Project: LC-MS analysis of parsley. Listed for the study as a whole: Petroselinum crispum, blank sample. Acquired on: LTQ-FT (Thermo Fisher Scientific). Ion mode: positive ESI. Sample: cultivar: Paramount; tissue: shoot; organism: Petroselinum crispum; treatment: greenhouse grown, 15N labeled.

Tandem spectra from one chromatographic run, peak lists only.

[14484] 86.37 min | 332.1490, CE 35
300.961 999
314.326 35

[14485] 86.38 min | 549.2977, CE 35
165.004 67
190.981 64
206.929 96
233.079 113
235.079 153
249.171 999
257.080 60
294.337 157
298.305 452
301.221 345
304.354 67
329.381 73
336.345 63
338.143 76
351.116 102
355.993 123
364.123 125
367.042 118
395.336 68
397.117 75
409.313 111
433.288 65
445.498 73
447.472 60
451.444 102
461.163 180
463.204 116
475.349 169
485.347 65
489.376 136
503.512 170
512.614 152
513.346 170
517.353 375
530.664 608
531.489 320

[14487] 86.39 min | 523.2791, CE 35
263.226 13
298.358 10
337.399 999
504.185 11
505.248 161

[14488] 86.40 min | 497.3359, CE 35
184.949 336
259.027 11
479.414 999

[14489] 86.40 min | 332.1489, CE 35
301.064 999
313.262 87

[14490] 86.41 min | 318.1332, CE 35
113.124 33
123.138 42
143.017 50
147.194 31
151.168 35
157.133 96
163.067 56
169.149 43
178.794 60
188.225 27
190.236 47
195.233 77
196.931 39
212.798 27
232.959 150
234.234 43
245.021 63
255.306 93
259.120 104
261.266 258
263.140 50
265.302 28
267.132 27
269.135 29
271.121 69
273.188 46
276.938 31
278.131 54
283.109 64
287.197 118
288.999 25
291.118 195
297.840 78
301.296 999
302.146 95
304.264 63

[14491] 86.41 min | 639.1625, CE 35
215.055 140
218.804 179
283.161 118
301.171 187
307.155 247
312.979 81
364.944 141
366.048 181
369.156 73
379.247 177
382.950 133
389.219 158
410.183 199
412.503 128
423.150 118
435.228 81
449.393 87
466.082 164
507.241 113
509.129 64
521.340 85
535.321 90
553.550 71
564.344 84
565.346 148
567.484 97
577.553 111
578.970 194
579.695 95
586.989 87
602.519 237
603.229 148
607.244 133
611.648 284
620.482 369
621.332 999

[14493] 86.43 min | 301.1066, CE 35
233.005 999

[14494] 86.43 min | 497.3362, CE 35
184.964 349
479.377 999

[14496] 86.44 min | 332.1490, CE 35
301.068 999
313.351 113
314.285 35
315.229 16

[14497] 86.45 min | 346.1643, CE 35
176.803 11
300.982 999
309.227 60
310.253 42
327.104 145
328.205 112
329.113 14

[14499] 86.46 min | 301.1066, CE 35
233.001 999

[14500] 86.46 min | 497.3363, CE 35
185.075 386
479.371 999

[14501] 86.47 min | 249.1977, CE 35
104.934 468
105.985 495
122.969 999
124.054 970
232.164 11

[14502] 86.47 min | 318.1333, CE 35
106.041 32
147.026 87
153.047 37
156.976 68
161.950 50
163.892 83
165.005 52
166.965 32
171.204 32
177.001 58
178.951 32
183.092 34
186.875 40
192.937 195
202.163 46
204.899 84
218.002 107
223.095 64
227.270 35
229.129 86
232.927 44
241.033 70
243.086 38
255.311 103
257.099 58
263.164 41
271.310 64
272.047 70
273.150 110
274.156 35
275.202 112
278.345 32
282.737 197
283.337 188
300.939 999
301.976 68

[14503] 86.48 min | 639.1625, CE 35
235.287 49
258.893 59
311.287 109
313.273 47
319.226 51
369.173 77
371.335 106
377.266 71
387.015 96
391.385 92
393.327 52
407.456 47
423.056 56
424.956 54
425.650 47
443.301 87
453.451 50
468.819 50
491.420 71
500.270 66
507.148 93
519.604 61
525.763 62
537.077 105
539.256 109
579.354 193
580.576 58
587.222 73
589.415 121
593.684 97
595.252 52
607.564 56
610.776 68
611.616 69
620.756 544
621.414 999

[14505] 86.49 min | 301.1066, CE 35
233.038 999

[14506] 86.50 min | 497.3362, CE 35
185.027 275
186.038 60
480.311 999

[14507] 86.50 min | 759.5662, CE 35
271.288 170
340.996 460
344.229 156
348.209 203
361.120 430
363.166 146
369.408 213
371.268 409
391.375 316
409.233 289
421.177 290
431.280 148
470.295 164
471.288 181
488.781 145
489.552 203
507.202 190
511.309 188
539.714 203
553.682 178
564.514 170
567.564 241
577.041 279
597.422 563
609.253 165
616.927 199
653.326 155
671.917 287
685.354 312
700.321 216
701.600 156
713.057 156
723.242 300
727.596 207
741.293 999
742.417 530

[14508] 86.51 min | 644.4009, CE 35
213.076 16
215.103 229
219.837 12
233.172 32
238.227 15
307.336 97
308.035 15
312.725 27
336.914 29
339.003 21
363.450 16
394.044 12
407.238 40
417.085 15
429.397 89
444.090 55
447.290 999
449.268 12
453.274 25
465.171 237
469.517 43
478.251 25
493.467 49
494.286 21
512.296 25
528.327 15
549.038 15
573.515 12
585.620 13
591.331 422
608.210 35
609.393 100
614.082 14
626.101 101
627.070 50
630.516 17

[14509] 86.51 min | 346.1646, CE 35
240.248 12
272.328 14
300.976 999
302.129 16
309.167 90
310.301 45
315.054 11
327.212 225
328.233 118
329.081 25

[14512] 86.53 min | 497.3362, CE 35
185.015 320
186.076 71
480.406 999

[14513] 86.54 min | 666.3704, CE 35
190.958 100
207.034 119
221.015 687
222.936 37
233.075 52
234.964 38
237.139 999
249.062 184
251.015 74
263.017 54
265.007 912
277.205 82
281.030 89
293.001 49
308.983 419
322.948 41
325.060 133
336.713 62
352.697 171
367.276 97
368.831 37
379.004 55
381.210 81
385.422 95
396.774 49
459.486 37
484.988 40
540.236 41
540.924 89
558.966 101
578.561 110
589.191 42
607.533 62
647.466 138
648.241 96
649.429 63

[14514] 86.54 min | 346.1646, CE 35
176.992 11
178.107 14
213.066 10
244.932 13
268.823 12
282.762 18
284.350 15
299.332 18
300.944 999
309.212 66
310.197 58
311.101 18
327.169 194
328.141 157
328.959 72

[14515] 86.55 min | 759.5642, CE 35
282.290 281
303.074 322
348.373 288
379.377 404
391.691 370
430.326 272
438.655 428
449.369 827
471.515 282
479.287 690
497.422 289
499.366 500
510.353 411
535.306 345
553.238 499
559.066 928
561.248 610
562.488 353
571.279 999
579.182 781
589.664 370
593.439 265
630.965 271
645.740 269
685.389 288
693.739 268
697.767 493
706.369 371
713.335 835
727.475 687
729.154 259
736.724 272
741.601 835
742.246 318
743.797 476
744.526 346

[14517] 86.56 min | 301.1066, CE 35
233.114 517
234.026 999

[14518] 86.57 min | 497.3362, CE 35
185.039 289
186.118 67
479.267 21
480.350 999

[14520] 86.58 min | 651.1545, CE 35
271.005 999
403.179 22
433.066 47
475.063 34
492.377 32
501.170 18
519.088 612
565.100 66
632.480 11
633.366 18

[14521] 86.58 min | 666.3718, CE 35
191.008 109
207.071 127
219.102 210
221.015 703
225.113 51
237.114 999
249.116 229
250.943 210
254.763 62
263.090 43
264.977 940
278.840 55
280.939 229
308.309 58
308.968 410
313.161 112
325.199 65
351.183 42
352.985 117
365.056 43
366.352 116
368.938 54
380.730 64
394.890 69
412.912 42
416.264 49
518.606 76
535.926 38
558.683 197
559.297 177
560.104 41
576.577 79
629.525 66
630.141 49
635.621 37
648.458 233

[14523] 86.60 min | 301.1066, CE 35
232.984 419
233.998 999

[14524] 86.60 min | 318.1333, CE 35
132.982 117
134.052 84
140.839 96
162.843 85
168.993 71
171.133 60
178.117 130
184.144 76
185.043 156
187.951 210
191.081 69
204.253 104
208.069 179
226.139 99
231.916 161
244.752 111
247.085 173
248.235 246
250.757 104
255.092 210
257.312 65
259.089 200
260.167 102
262.307 130
267.025 70
268.155 171
270.168 91
274.106 169
276.297 319
277.002 55
281.259 166
283.348 89
290.159 120
299.166 437
300.082 999
300.768 311

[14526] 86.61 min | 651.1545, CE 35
271.071 999
403.094 13
433.127 45
475.203 28
492.233 45
501.144 10
519.167 534
565.075 38
632.651 20
633.411 10

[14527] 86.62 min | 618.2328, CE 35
176.957 236
236.133 450
263.158 570
278.973 308
298.347 359
304.917 213
317.269 227
321.157 608
354.011 265
383.141 239
427.723 362
429.441 473
436.307 275
452.816 269
470.737 662
486.065 263
491.824 360
495.304 262
514.469 759
517.170 334
525.352 453
537.271 447
541.311 255
544.620 316
550.489 229
556.162 282
564.462 504
571.509 512
572.240 675
576.216 890
582.101 419
583.174 420
588.699 655
599.705 999
600.669 679
601.374 487

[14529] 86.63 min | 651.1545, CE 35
271.067 999
403.256 16
433.105 31
475.118 20
491.750 20
492.427 42
501.057 16
519.121 637
565.039 56
607.188 12
633.376 18

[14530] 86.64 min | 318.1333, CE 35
96.897 40
110.903 40
121.055 99
127.894 61
141.116 143
148.137 61
149.109 48
156.953 53
169.099 44
171.063 139
173.024 40
175.081 44
189.140 61
190.872 187
192.011 72
194.241 128
200.134 218
212.244 44
217.091 57
228.188 48
233.281 90
234.194 186
240.838 53
243.120 48
243.992 127
247.154 91
258.269 120
272.268 49
274.031 74
275.244 107
282.307 51
287.010 118
299.099 577
300.199 999
301.108 687
306.128 187

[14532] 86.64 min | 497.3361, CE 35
185.051 193
186.098 69
187.031 62
479.397 41
481.347 999

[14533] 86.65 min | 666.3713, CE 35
191.126 77
207.027 377
208.906 92
219.148 106
221.012 959
235.016 38
237.026 947
249.183 350
253.222 180
264.993 999
278.895 70
280.856 80
309.039 568
321.008 43
323.094 221
325.158 88
338.848 51
350.876 77
352.790 243
377.096 44
380.740 73
486.487 66
508.518 91
528.545 70
540.431 84
557.552 38
558.454 165
559.061 112
569.779 59
584.590 45
591.392 48
605.561 42
610.434 39
622.615 42
648.252 278
649.238 71

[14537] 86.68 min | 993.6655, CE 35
479.471 386
497.319 999
498.310 18
511.319 70
601.198 75
933.218 15

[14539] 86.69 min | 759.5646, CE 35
271.110 390
281.055 292
337.225 243
411.109 296
447.316 345
465.189 376
470.877 968
487.510 281
489.336 341
499.742 347
503.059 280
529.146 212
533.180 290
537.290 346
543.579 359
552.368 297
554.881 312
561.363 391
565.027 509
573.416 499
575.298 549
579.169 653
593.421 246
619.332 657
634.209 658
671.462 785
674.911 731
688.279 289
701.596 618
708.418 364
710.381 414
723.138 999
727.323 457
740.456 306
741.382 946
747.242 275

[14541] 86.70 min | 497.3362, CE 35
184.983 245
186.017 79
187.089 87
479.404 43
481.264 999
